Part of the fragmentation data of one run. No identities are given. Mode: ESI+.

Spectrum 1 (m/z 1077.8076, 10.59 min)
m=116.969 i=4
m=195.036 i=88
m=882.770 i=3
m=883.768 i=21
m=1077.794 i=100

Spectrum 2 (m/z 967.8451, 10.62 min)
m=59.063 i=5
m=670.592 i=1
m=694.639 i=1
m=881.785 i=1
m=882.757 i=19
m=885.764 i=1
m=907.745 i=1
m=950.822 i=3
m=964.719 i=1
m=964.764 i=1
m=967.839 i=100

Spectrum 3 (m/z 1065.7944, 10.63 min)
m=116.970 i=5
m=195.036 i=100
m=206.012 i=4
m=577.509 i=4
m=604.549 i=3
m=604.592 i=5
m=792.713 i=5
m=855.739 i=9
m=871.711 i=3
m=877.811 i=20
m=878.856 i=9
m=881.739 i=9
m=881.778 i=5
m=881.818 i=9
m=882.761 i=28
m=883.768 i=6
m=903.812 i=11
m=907.729 i=6
m=907.766 i=34
m=1048.718 i=8
m=1048.791 i=8

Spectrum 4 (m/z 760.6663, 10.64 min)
m=88.077 i=59
m=184.074 i=100
m=185.076 i=9
m=186.073 i=3
m=758.139 i=5

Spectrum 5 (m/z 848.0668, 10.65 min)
m=313.272 i=8
m=355.094 i=9
m=547.472 i=8
m=548.460 i=11
m=548.489 i=17
m=549.481 i=62
m=549.533 i=6
m=550.476 i=16
m=550.495 i=19
m=550.531 i=14
m=551.491 i=24
m=551.517 i=23
m=552.525 i=6
m=573.486 i=19
m=574.482 i=42
m=574.618 i=9
m=575.503 i=100
m=576.500 i=13
m=576.514 i=11
m=576.611 i=7
m=577.509 i=28
m=601.510 i=28
m=602.501 i=9
m=602.530 i=16
m=602.559 i=9
m=603.532 i=10
m=829.754 i=5
m=830.820 i=10

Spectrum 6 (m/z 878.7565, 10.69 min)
m=575.502 i=7
m=576.505 i=22
m=577.515 i=56
m=578.521 i=98
m=579.524 i=100
m=580.537 i=21
m=581.540 i=21
m=603.534 i=25
m=604.537 i=76
m=605.540 i=86
m=861.780 i=10
m=875.987 i=5

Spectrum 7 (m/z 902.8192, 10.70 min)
m=263.237 i=5
m=265.253 i=6
m=339.289 i=5
m=575.503 i=10
m=577.518 i=11
m=601.515 i=71
m=603.530 i=100
m=605.143 i=6
m=605.545 i=65
m=629.549 i=20
m=867.779 i=5
m=885.788 i=30
m=899.922 i=6
m=902.810 i=71

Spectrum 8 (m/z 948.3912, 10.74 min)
m=611.887 i=15
m=612.885 i=15
m=613.892 i=5
m=642.947 i=1
m=643.936 i=27
m=644.939 i=31
m=645.924 i=4
m=645.950 i=7
m=646.937 i=3
m=646.962 i=1
m=888.546 i=1
m=948.396 i=100

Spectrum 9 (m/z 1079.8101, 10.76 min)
m=116.968 i=4
m=195.035 i=77
m=369.353 i=3
m=370.355 i=6
m=1019.984 i=2
m=1079.825 i=100

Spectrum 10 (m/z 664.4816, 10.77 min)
m=147.113 i=5
m=195.033 i=6
m=367.334 i=11
m=369.354 i=100
m=370.346 i=4
m=496.274 i=14
m=552.329 i=10
m=608.378 i=11
m=608.409 i=16

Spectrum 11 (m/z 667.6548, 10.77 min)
m=135.117 i=3
m=147.117 i=5
m=161.133 i=5
m=175.148 i=3
m=243.211 i=4
m=369.352 i=87
m=370.355 i=100

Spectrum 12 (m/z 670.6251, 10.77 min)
m=105.071 i=3
m=135.117 i=5
m=136.124 i=3
m=147.117 i=5
m=148.117 i=4
m=162.130 i=3
m=176.154 i=4
m=189.163 i=4
m=203.189 i=4
m=217.196 i=3
m=219.211 i=3
m=233.224 i=4
m=259.236 i=3
m=260.243 i=5
m=261.251 i=4
m=288.271 i=4
m=369.352 i=39
m=370.355 i=87
m=371.359 i=100
m=372.362 i=77
m=373.365 i=28
m=670.633 i=68

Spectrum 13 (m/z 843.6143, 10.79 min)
m=116.967 i=4
m=195.036 i=100
m=843.618 i=24

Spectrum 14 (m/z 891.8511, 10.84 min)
m=551.500 i=3
m=575.499 i=3
m=576.506 i=6
m=577.518 i=20
m=578.521 i=37
m=579.531 i=5
m=589.517 i=11
m=590.522 i=21
m=591.529 i=58
m=592.536 i=100
m=593.548 i=11
m=594.552 i=22
m=603.534 i=21
m=604.535 i=50
m=605.548 i=4
m=606.554 i=7
m=617.549 i=19
m=618.553 i=46
m=874.786 i=6

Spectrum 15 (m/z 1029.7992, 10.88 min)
m=116.967 i=4
m=195.036 i=83
m=884.769 i=4
m=909.788 i=8
m=935.818 i=3
m=1029.794 i=100

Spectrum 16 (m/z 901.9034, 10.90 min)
m=252.267 i=7
m=339.290 i=4
m=577.506 i=3
m=600.512 i=9
m=601.518 i=45
m=602.521 i=94
m=602.619 i=100
m=603.530 i=21
m=604.540 i=51
m=604.635 i=8
m=866.771 i=4
m=884.773 i=34
m=884.870 i=30

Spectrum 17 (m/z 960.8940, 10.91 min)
m=100.113 i=5
m=415.354 i=1
m=645.517 i=2
m=645.545 i=1
m=673.510 i=3
m=737.639 i=21
m=925.758 i=1
m=925.803 i=2
m=943.809 i=12
m=960.885 i=100

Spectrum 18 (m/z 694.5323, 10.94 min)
m=397.384 i=100
m=579.535 i=76
m=694.539 i=12

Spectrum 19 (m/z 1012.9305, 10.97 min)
m=55.057 i=1
m=59.065 i=1
m=100.113 i=4
m=369.345 i=2
m=369.361 i=2
m=370.357 i=9
m=371.354 i=7
m=371.378 i=2
m=386.387 i=2
m=419.286 i=1
m=664.620 i=1
m=739.703 i=4
m=845.551 i=2
m=952.684 i=5
m=952.708 i=2
m=995.868 i=7
m=1009.631 i=10
m=1012.923 i=100

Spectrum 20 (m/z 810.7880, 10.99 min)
m=184.074 i=7
m=369.352 i=7
m=370.352 i=5
m=537.519 i=100
m=551.502 i=15
m=750.576 i=22
m=793.765 i=8
m=810.782 i=26

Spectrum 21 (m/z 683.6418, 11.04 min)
m=59.063 i=100
m=237.078 i=32
m=341.008 i=41
m=355.075 i=33
m=368.343 i=5
m=370.361 i=5
m=386.378 i=19
m=423.324 i=20
m=427.014 i=26
m=554.331 i=47
m=610.373 i=6
m=610.427 i=24
m=623.304 i=6
m=666.453 i=100

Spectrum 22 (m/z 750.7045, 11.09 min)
m=83.087 i=2
m=100.113 i=39
m=147.114 i=1
m=195.035 i=1
m=321.211 i=7
m=322.215 i=3
m=361.276 i=2
m=369.353 i=13
m=370.354 i=14
m=381.233 i=5
m=382.231 i=4
m=607.384 i=3
m=609.524 i=3
m=663.448 i=3
m=663.474 i=1
m=733.644 i=1
m=750.709 i=100

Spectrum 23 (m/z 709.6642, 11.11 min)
m=59.063 i=26
m=89.062 i=1
m=133.086 i=5
m=177.111 i=2
m=195.044 i=2
m=221.136 i=2
m=321.257 i=1
m=369.354 i=11
m=370.336 i=2
m=370.366 i=2
m=409.378 i=3
m=411.412 i=1
m=424.316 i=1
m=427.360 i=1
m=515.375 i=3
m=579.548 i=7
m=594.513 i=6
m=594.590 i=4
m=649.464 i=3
m=650.607 i=2
m=656.533 i=2
m=691.649 i=6
m=691.729 i=8
m=700.930 i=8
m=700.962 i=2
m=707.175 i=2
m=707.383 i=1
m=709.656 i=100

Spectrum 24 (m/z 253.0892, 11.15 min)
m=59.063 i=40
m=88.937 i=3
m=116.968 i=75
m=134.980 i=6
m=152.988 i=3
m=195.036 i=100
m=253.090 i=12

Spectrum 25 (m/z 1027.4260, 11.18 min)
m=616.931 i=3
m=633.927 i=13
m=634.935 i=100
m=635.942 i=14
m=760.018 i=14
m=902.366 i=3
m=1027.429 i=82

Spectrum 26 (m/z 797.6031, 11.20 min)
m=123.116 i=4
m=147.121 i=7
m=149.133 i=3
m=175.149 i=4
m=184.073 i=8
m=243.220 i=4
m=309.206 i=14
m=327.232 i=8
m=368.248 i=5
m=369.212 i=4
m=369.244 i=16
m=369.353 i=100
m=370.352 i=13
m=523.463 i=5
m=524.455 i=12
m=524.484 i=30
m=537.492 i=7
m=538.486 i=5
m=551.510 i=13
m=551.538 i=3
m=552.502 i=13
m=552.526 i=7
m=737.562 i=37
m=737.587 i=65
m=755.579 i=9
m=771.465 i=4
m=797.591 i=55

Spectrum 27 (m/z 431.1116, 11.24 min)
m=116.968 i=16
m=134.978 i=3
m=195.036 i=69
m=237.083 i=100
m=431.113 i=9

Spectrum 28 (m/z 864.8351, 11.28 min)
m=563.538 i=20
m=565.555 i=70
m=577.518 i=17
m=579.531 i=4
m=591.568 i=100
m=593.588 i=6
m=605.547 i=3
m=847.811 i=16
m=864.828 i=73

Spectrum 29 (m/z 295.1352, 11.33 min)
m=116.969 i=61
m=134.979 i=6
m=195.037 i=100
m=196.040 i=3
m=237.085 i=100

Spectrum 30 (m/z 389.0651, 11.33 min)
m=116.968 i=29
m=134.978 i=4
m=195.037 i=100
m=371.055 i=21
m=389.065 i=7

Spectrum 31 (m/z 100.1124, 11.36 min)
m=53.042 i=4
m=55.058 i=100
m=83.088 i=74
m=100.114 i=52

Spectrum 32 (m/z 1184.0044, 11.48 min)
m=429.372 i=100
m=430.379 i=3
m=445.368 i=32
m=503.426 i=4

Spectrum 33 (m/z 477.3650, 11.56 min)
m=59.064 i=66
m=116.976 i=14
m=195.035 i=100
m=217.014 i=31
m=223.019 i=15
m=223.039 i=31
m=237.080 i=14
m=241.114 i=18
m=259.061 i=12
m=269.044 i=13
m=283.238 i=15
m=312.953 i=16
m=356.928 i=17
m=356.971 i=24
m=357.003 i=23
m=371.167 i=28
m=373.013 i=28
m=416.985 i=34
m=417.019 i=24
m=417.032 i=16
m=417.051 i=30
m=417.065 i=20
m=417.151 i=18
m=459.189 i=22
m=459.492 i=19
m=460.265 i=12
m=460.284 i=16
m=460.335 i=13

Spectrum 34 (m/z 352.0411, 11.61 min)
m=59.065 i=8
m=105.084 i=4
m=113.058 i=9
m=116.968 i=7
m=146.871 i=17
m=148.884 i=16
m=148.892 i=18
m=195.037 i=5
m=222.951 i=5
m=232.983 i=100
m=250.989 i=29
m=268.999 i=4
m=291.959 i=6
m=292.844 i=6
m=293.002 i=54
m=311.000 i=3
m=311.013 i=21
m=335.273 i=14
m=352.038 i=25

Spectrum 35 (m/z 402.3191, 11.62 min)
m=59.064 i=26
m=88.075 i=22
m=156.963 i=27
m=214.947 i=17
m=237.962 i=68
m=238.996 i=17
m=256.970 i=31
m=259.063 i=22
m=283.266 i=65
m=290.062 i=46
m=301.211 i=13
m=307.185 i=26
m=341.943 i=98
m=341.988 i=17
m=342.088 i=27
m=342.116 i=56
m=343.030 i=17
m=366.322 i=13
m=367.284 i=22
m=367.325 i=69
m=367.398 i=13
m=384.337 i=13
m=385.205 i=27
m=385.223 i=22
m=385.245 i=16
m=385.283 i=19
m=385.309 i=100
m=385.355 i=18

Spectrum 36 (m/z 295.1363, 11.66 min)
m=116.968 i=57
m=134.978 i=7
m=195.036 i=100
m=196.040 i=4
m=237.083 i=97
m=295.136 i=4

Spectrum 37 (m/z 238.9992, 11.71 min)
m=59.051 i=5
m=77.040 i=4
m=80.949 i=6
m=88.938 i=5
m=101.954 i=2
m=105.034 i=20
m=114.956 i=4
m=116.968 i=65
m=117.973 i=19
m=118.976 i=5
m=133.088 i=2
m=134.979 i=5
m=136.980 i=2
m=152.888 i=3
m=160.988 i=2
m=163.075 i=38
m=180.980 i=9
m=195.035 i=7
m=196.040 i=19
m=196.957 i=2
m=197.041 i=52
m=221.116 i=2
m=221.163 i=2
m=222.164 i=3
m=239.000 i=100

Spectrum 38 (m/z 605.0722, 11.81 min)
m=217.018 i=100
m=411.047 i=80
m=605.080 i=11

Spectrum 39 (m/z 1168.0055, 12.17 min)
m=429.373 i=100
m=445.365 i=41
m=503.419 i=5
m=1167.993 i=90

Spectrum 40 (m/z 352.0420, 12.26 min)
m=59.063 i=7
m=146.873 i=18
m=148.888 i=26
m=190.938 i=4
m=195.034 i=9
m=195.120 i=4
m=232.982 i=100
m=237.085 i=4
m=250.993 i=16
m=254.831 i=3
m=291.944 i=4
m=292.019 i=10
m=293.003 i=64
m=311.005 i=4
m=311.019 i=8
m=311.133 i=3
m=317.207 i=5
m=335.158 i=4
m=335.278 i=14
m=352.038 i=14

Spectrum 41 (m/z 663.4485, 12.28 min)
m=195.036 i=2
m=217.022 i=3
m=295.233 i=1
m=369.346 i=2
m=383.148 i=5
m=411.032 i=1
m=439.202 i=8
m=455.002 i=2
m=469.068 i=2
m=469.254 i=1
m=469.328 i=2
m=495.264 i=24
m=551.326 i=24
m=602.984 i=1
m=603.073 i=3
m=603.130 i=2
m=603.255 i=1
m=603.841 i=1
m=605.066 i=1
m=607.388 i=27
m=646.449 i=1
m=663.452 i=100

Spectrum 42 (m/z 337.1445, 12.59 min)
m=59.063 i=34
m=116.967 i=8
m=126.090 i=6
m=143.118 i=6
m=195.034 i=19
m=196.038 i=5
m=201.046 i=21
m=217.016 i=10
m=232.972 i=10
m=237.084 i=15
m=238.087 i=15
m=254.977 i=9
m=276.953 i=4
m=277.027 i=14
m=279.093 i=100
m=337.145 i=39

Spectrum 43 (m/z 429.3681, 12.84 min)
m=59.063 i=2
m=116.968 i=7
m=163.110 i=3
m=165.091 i=20
m=177.093 i=2
m=191.107 i=2
m=193.020 i=4
m=195.037 i=26
m=205.122 i=2
m=235.069 i=7
m=237.082 i=2
m=268.945 i=2
m=310.997 i=3
m=329.008 i=7
m=353.050 i=2
m=371.054 i=55
m=371.161 i=3
m=383.331 i=21
m=411.358 i=2
m=412.379 i=2
m=429.373 i=100

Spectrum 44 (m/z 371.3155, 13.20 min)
m=59.063 i=16
m=116.968 i=47
m=134.979 i=5
m=184.855 i=5
m=195.036 i=100
m=232.982 i=3
m=268.950 i=10
m=310.997 i=15
m=329.007 i=25
m=353.043 i=8
m=354.373 i=4

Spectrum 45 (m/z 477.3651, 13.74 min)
m=59.063 i=35
m=116.970 i=6
m=195.037 i=31
m=217.018 i=20
m=223.025 i=12
m=238.998 i=5
m=254.904 i=3
m=259.067 i=9
m=269.035 i=8
m=283.224 i=7
m=314.989 i=5
m=356.921 i=9
m=356.958 i=7
m=356.998 i=15
m=365.097 i=6
m=372.922 i=3
m=372.937 i=3
m=372.994 i=5
m=391.019 i=4
m=395.076 i=7
m=416.989 i=11
m=417.057 i=62
m=417.159 i=10
m=433.058 i=4
m=442.265 i=3
m=442.333 i=5
m=460.284 i=23
m=477.369 i=100

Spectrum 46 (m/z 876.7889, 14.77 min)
m=575.502 i=2
m=576.506 i=2
m=577.519 i=49
m=578.515 i=2
m=579.526 i=3
m=603.534 i=30
m=876.800 i=100

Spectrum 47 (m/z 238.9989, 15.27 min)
m=59.052 i=5
m=77.041 i=4
m=80.949 i=10
m=88.937 i=5
m=105.034 i=19
m=114.954 i=3
m=116.968 i=64
m=117.972 i=25
m=118.976 i=4
m=134.979 i=3
m=138.971 i=2
m=160.988 i=2
m=163.075 i=40
m=180.978 i=13
m=195.036 i=6
m=196.039 i=21
m=197.041 i=61
m=221.190 i=3
m=222.125 i=2
m=238.999 i=100

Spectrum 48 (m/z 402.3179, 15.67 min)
m=59.064 i=13
m=154.933 i=12
m=156.961 i=12
m=174.971 i=11
m=214.953 i=31
m=237.970 i=49
m=256.965 i=100
m=256.999 i=14
m=259.063 i=11
m=281.957 i=55
m=282.009 i=10
m=283.263 i=17
m=297.972 i=9
m=316.991 i=8
m=339.157 i=21
m=341.897 i=10
m=341.944 i=97
m=341.977 i=11
m=342.003 i=10
m=342.082 i=8
m=342.095 i=14
m=342.162 i=9
m=344.082 i=23
m=367.320 i=21
m=384.332 i=19
m=385.195 i=13
m=385.297 i=99
m=385.337 i=22

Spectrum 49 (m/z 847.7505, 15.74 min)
m=59.063 i=2
m=547.476 i=2
m=548.460 i=1
m=548.482 i=3
m=549.480 i=3
m=550.486 i=5
m=574.484 i=6
m=575.493 i=2
m=575.516 i=1
m=576.507 i=12
m=602.530 i=2
m=653.427 i=2
m=653.548 i=1
m=743.449 i=5
m=743.490 i=1
m=789.599 i=1
m=801.651 i=2
m=830.727 i=1
m=847.747 i=100

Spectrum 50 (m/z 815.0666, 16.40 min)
m=184.075 i=4
m=232.989 i=4
m=324.911 i=6
m=427.011 i=52
m=445.022 i=8
m=603.031 i=100
m=621.042 i=90
m=650.783 i=3
m=710.953 i=4
m=797.061 i=68
m=815.065 i=44

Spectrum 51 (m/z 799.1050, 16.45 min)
m=217.017 i=65
m=393.036 i=3
m=411.047 i=100
m=587.060 i=7
m=605.074 i=30
m=799.106 i=17

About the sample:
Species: Homo sapiens
Material: blood plasma
Method: QTOF positive mode
Treatment: electroconvulsive therapy
Clinical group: treatment-resistant depression
Time: baseline before first ECT
Title: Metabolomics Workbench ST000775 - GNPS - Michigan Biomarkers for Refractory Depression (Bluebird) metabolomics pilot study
